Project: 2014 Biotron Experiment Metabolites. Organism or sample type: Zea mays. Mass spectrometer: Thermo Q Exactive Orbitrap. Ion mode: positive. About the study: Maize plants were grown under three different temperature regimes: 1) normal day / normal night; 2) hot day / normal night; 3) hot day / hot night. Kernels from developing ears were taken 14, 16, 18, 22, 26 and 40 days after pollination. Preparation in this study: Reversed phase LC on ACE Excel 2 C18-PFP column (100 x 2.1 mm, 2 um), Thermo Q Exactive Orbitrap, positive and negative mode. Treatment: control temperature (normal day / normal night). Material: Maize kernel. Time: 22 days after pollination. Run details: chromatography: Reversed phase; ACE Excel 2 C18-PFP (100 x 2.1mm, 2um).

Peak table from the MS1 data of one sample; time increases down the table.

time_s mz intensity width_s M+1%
1015 164.118 9.3e4 36 -
1015 84.045 1.8e5 1 -
1016 110.522 3.7e5 9 -
1016 83.081 3.2e5 2 -
1016 212.119 2.9e5 109 -
1016 813.621 9.3e4 50 -
1016 760.581 1.1e6 96 -
1016 106.046 6.4e5 23 -
1016 773.589 2.9e5 144 -
1016 130.534 2.8e5 28 -
1016 771.608 1.2e5 52 -
1016 83.077 1.1e5 6 -
1016 798.602 1.1e5 125 -
1016 86.097 9.9e4 3 -
1016 139.087 8.4e4 20 -
1016 489.361 3.6e5 8 32
1016 845.656 1.1e5 24 -
1016 166.109 1.1e5 29 -
1016 734.569 8.9e4 30 -
1017 744.590 5.9e5 90 49
1017 83.081 3.0e5 2 -
1017 511.342 2.5e5 7 31
1017 84.045 1.7e5 1 -
1017 83.045 1.2e5 5 -
1017 98.985 9.5e4 4 -
1017 100.113 8.9e4 32 -
1017 132.003 3.2e5 25 -
1018 83.053 2.7e5 5 -
1018 145.986 8.6e4 25 -
1018 89.507 3.4e5 4 -
1018 226.951 2.1e5 33 -
1018 800.618 1.5e5 110 55
1018 162.103 8.3e4 22 -
1019 86.097 9.5e4 3 -
1019 123.092 3.4e5 117 -
1019 74.097 2.6e5 23 -
1019 158.964 1.3e5 27 -
1019 165.114 4.6e5 33 11
1019 761.588 4.5e5 48 -
1019 813.685 1.3e5 69 -
1019 547.413 1.0e5 7 -
1020 146.980 8.2e5 151 6
1020 247.167 6.6e5 102 14
1020 770.607 3.0e5 39 -
1020 102.067 2.9e5 22 -
1020 89.507 2.9e5 2 -
1020 144.113 1.7e5 29 -
1020 101.098 1.4e5 1 -
1020 72.082 2.3e5 19 -
1020 139.098 1.3e5 27 -
1021 74.061 1.1e6 3 -
1021 88.076 1.0e6 1 -
1021 151.098 7.1e5 1 -
1021 76.040 6.4e5 1 -
1021 86.061 6.3e5 1 -
1021 138.103 6.0e5 6 -
1021 115.087 5.6e5 1 -
1021 129.066 3.6e5 1 -
1021 142.098 3.5e5 1 -
1021 119.082 3.5e5 12 -
1021 127.087 2.2e5 9 -
1021 90.056 2.2e5 1 -
1021 150.103 2.1e5 7 -
1021 152.119 1.3e5 8 -
1021 116.082 8.7e4 2 -
1021 114.067 7.9e4 1 -
1021 100.040 1.4e6 3 -
1021 149.095 1.3e6 10 8
1021 117.066 1.3e6 2 -
1021 100.064 5.8e5 4 -
1021 84.045 5.4e5 6 -
1021 72.045 5.2e5 6 -
1021 169.085 1.8e5 3 -
1021 72.069 1.5e5 2 -
1021 167.105 1.5e5 2 -
1021 181.085 1.1e5 2 -
1021 118.050 9.3e4 3 -
1021 139.074 2.3e5 3 -
1021 194.117 2.1e5 3 -
1021 141.066 1.8e5 5 -
1021 108.099 1.1e5 3 -
1021 233.127 1.0e5 3 -
1022 123.056 8.2e5 4 -
1022 154.098 3.3e5 4 -
1022 181.109 2.3e5 4 7
1022 84.058 1.7e5 3 -
1022 164.082 8.8e4 4 -
1022 126.079 1.4e6 6 6
1022 166.098 1.2e6 6 -
1022 148.087 1.0e6 6 -
1022 151.074 1.0e6 6 7
1022 165.090 5.3e5 5 -
1022 136.051 3.7e5 5 -
1022 200.093 3.3e5 8 12
1022 191.093 3.0e5 6 -
1022 165.077 2.4e5 4 -
1022 177.077 2.1e5 5 12
1022 164.106 1.7e5 4 -
1022 136.074 1.5e5 4 -
1022 177.113 1.3e5 4 -
1022 82.043 8.1e4 2 -
1022 178.085 2.5e5 5 -
1023 96.056 1.2e6 4 -
1023 80.050 2.0e5 8 -
1023 110.048 9.6e5 6 5
1023 147.067 2.4e5 6 -
1023 162.090 3.1e5 8 -
1023 106.041 1.5e5 5 -
1023 188.093 1.4e5 6 -
1023 82.043 1.3e5 1 -
1023 135.067 1.1e5 4 -
1024 97.077 8.4e5 2 -
1024 166.085 2.3e5 6 -
1024 123.067 1.3e5 3 -
1024 136.087 1.2e6 8 -
1024 96.056 1.2e6 4 4
1024 110.072 6.0e5 4 -
1024 109.064 4.6e5 4 7
1024 189.114 4.0e5 7 -
1024 150.090 2.6e5 5 -
1024 108.098 1.4e5 4 -
1024 100.053 1.4e5 5 -
1024 97.064 1.3e5 12 -
1024 122.084 9.0e4 8 -
1024 139.112 8.4e4 2 -
1025 150.079 3.3e5 2 -
1025 122.048 2.3e5 8 -
1025 161.095 2.3e5 5 -
1025 108.081 2.2e5 7 -
1025 127.070 1.6e5 9 -
1025 134.061 1.0e5 3 -
1025 139.070 9.6e4 9 -
1025 123.076 1.7e5 3 -
1026 137.082 5.7e5 6 -
1026 135.117 8.9e4 6 -
1026 206.116 1.3e6 7 10
1026 220.120 7.9e5 9 13
1026 153.128 3.3e5 9 -
1026 108.099 2.3e5 2 -
1026 136.051 1.9e5 3 -
1026 248.114 1.9e5 5 -
1026 137.095 1.8e5 10 -
1026 225.098 1.8e5 8 -
1026 108.091 8.6e4 1 -
1026 95.050 8.0e4 3 -
1026 105.045 8.1e5 10 -
1026 109.066 3.2e5 4 -
1026 108.045 1.2e5 3 -
1026 134.061 1.2e5 2 -
1026 149.063 9.3e4 2 -
1027 109.102 1.6e5 14 -
1027 121.076 1.2e5 10 -
1027 149.102 1.1e5 3 -
1028 106.041 1.6e5 3 -
1028 146.072 1.0e5 2 -
1028 126.055 8.1e4 4 -
1028 190.109 1.2e6 6 10
1028 243.136 1.1e6 7 13
1028 177.103 7.9e5 5 12
1028 175.098 5.6e5 14 -
1028 215.117 4.4e5 9 -
1028 166.109 3.6e5 7 -
1028 173.082 3.0e5 3 -
1028 175.088 2.8e5 6 -
1028 159.067 2.4e5 10 -
1028 168.090 2.3e5 6 -
1028 113.097 1.9e5 11 -
1028 121.053 1.2e5 2 -
1028 122.067 1.2e5 9 -
1028 107.090 1.0e5 4 -
1028 154.087 8.7e4 2 -
1028 125.082 1.1e6 6 5
1028 137.082 7.0e5 6 9
1028 180.090 3.6e5 5 -
1028 149.034 2.5e5 6 -
1028 199.085 1.5e5 8 -
1028 152.106 1.4e5 3 -
1028 174.030 8.0e4 5 -
1029 127.112 1.9e5 7 -
1029 187.127 9.7e4 2 -
1029 154.097 8.9e4 2 -
1029 216.125 8.0e4 1 -
1029 135.045 1.6e5 3 -
1029 161.138 1.3e5 3 -
1029 81.027 9.5e4 5 -
1029 108.056 1.2e6 6 -
1029 122.059 1.1e6 6 -
1029 150.066 9.7e5 5 6
1029 135.062 4.0e5 11 -
1029 148.074 3.0e5 10 -
1029 166.061 2.6e5 7 -
1029 120.069 2.2e5 4 -
1029 207.088 2.1e5 7 -
1029 118.053 2.1e5 3 -
1029 95.086 2.0e5 8 -
1029 121.053 1.5e5 5 -
1029 113.060 1.5e5 7 -
1029 144.066 1.1e5 7 -
1029 169.159 1.0e5 3 -
1030 104.037 2.6e5 15 -
1030 149.102 2.2e5 9 -
1030 95.050 1.7e5 4 -
1030 203.106 1.5e5 3 -
1030 126.043 1.3e5 6 -
1030 125.035 1.3e5 9 -
1030 81.058 8.0e4 3 -
1030 135.122 3.7e5 3 -
1030 149.130 1.8e5 5 -
1031 85.060 8.3e4 2 -
1031 125.086 8.6e4 8 -
1031 135.038 4.5e5 5 -
1031 123.043 3.6e5 6 -
1031 161.028 2.1e5 5 -
1031 118.053 2.0e5 1 -
1032 95.050 2.2e5 4 -
1032 85.053 9.4e4 9 -
1032 123.117 1.3e5 4 -
1032 149.044 7.8e4 5 -
1032 135.120 4.8e5 5 -
1032 135.097 4.3e5 11 -
1032 109.040 3.3e5 8 -
1032 137.086 2.5e5 21 -
1032 118.053 2.3e5 3 -
1032 149.131 2.3e5 1 -
1032 135.046 2.0e5 4 -
1032 107.091 1.1e5 1 -
1032 161.039 1.0e5 4 -
1033 149.063 1.6e5 11 -
1033 135.114 1.5e5 3 -
1033 125.083 2.3e5 2 -
1033 161.127 8.1e4 7 -
1034 135.038 4.2e5 5 -
1034 123.043 2.6e5 3 -
1034 161.028 2.1e5 5 -
1034 123.076 2.1e5 3 -
1035 97.029 9.1e4 7 -
1035 123.064 1.5e5 8 -
1035 95.061 9.8e5 3 -
1036 135.039 3.1e5 1 -
1036 123.044 1.4e5 2 -
1036 94.030 1.1e5 1 -
1037 161.077 2.9e5 5 -
1037 135.112 2.0e5 3 -
1037 95.050 2.0e5 3 -
1037 161.105 1.6e5 3 -
1037 123.115 1.4e5 10 -
1037 161.125 9.3e4 4 -
1037 94.072 8.2e4 3 -
1037 135.121 3.9e5 3 -
1037 118.053 2.2e5 4 -
1037 161.136 1.9e5 4 -
1037 94.077 1.5e5 4 -
1037 121.053 1.5e5 5 -
1038 71.037 5.2e5 9 -
1039 149.036 1.4e5 4 -
1039 161.030 1.3e5 3 -
1039 135.114 1.2e5 5 -
1040 95.061 1.3e6 6 -
1040 136.087 2.9e5 8 -
1040 95.050 2.3e5 4 -
1040 135.046 1.8e5 2 -
1040 125.083 8.0e4 12 -
1041 135.038 3.5e5 2 9
1042 118.053 2.8e5 5 -
1043 108.056 6.2e5 5 -
1043 135.121 4.0e5 5 9
1043 149.094 3.6e5 3 -
1043 161.136 1.7e5 8 -
1043 123.116 1.5e5 8 -
1044 204.087 7.7e4 5 -
1045 135.048 1.1e5 2 -
1045 118.053 2.3e5 2 -
1046 135.038 3.8e5 2 -
1046 94.029 1.7e5 4 -
1046 135.120 3.9e5 4 -
1046 104.037 2.3e5 6 -
1046 94.077 1.9e5 4 -
1046 161.060 1.2e5 3 -
1046 152.106 8.3e4 2 -
1046 95.050 2.6e5 6 -
1047 123.063 9.4e4 5 -
1049 104.037 2.6e5 3 -
1049 137.086 2.3e5 2 -
1049 94.034 9.0e4 6 -
1049 161.040 7.8e4 7 -
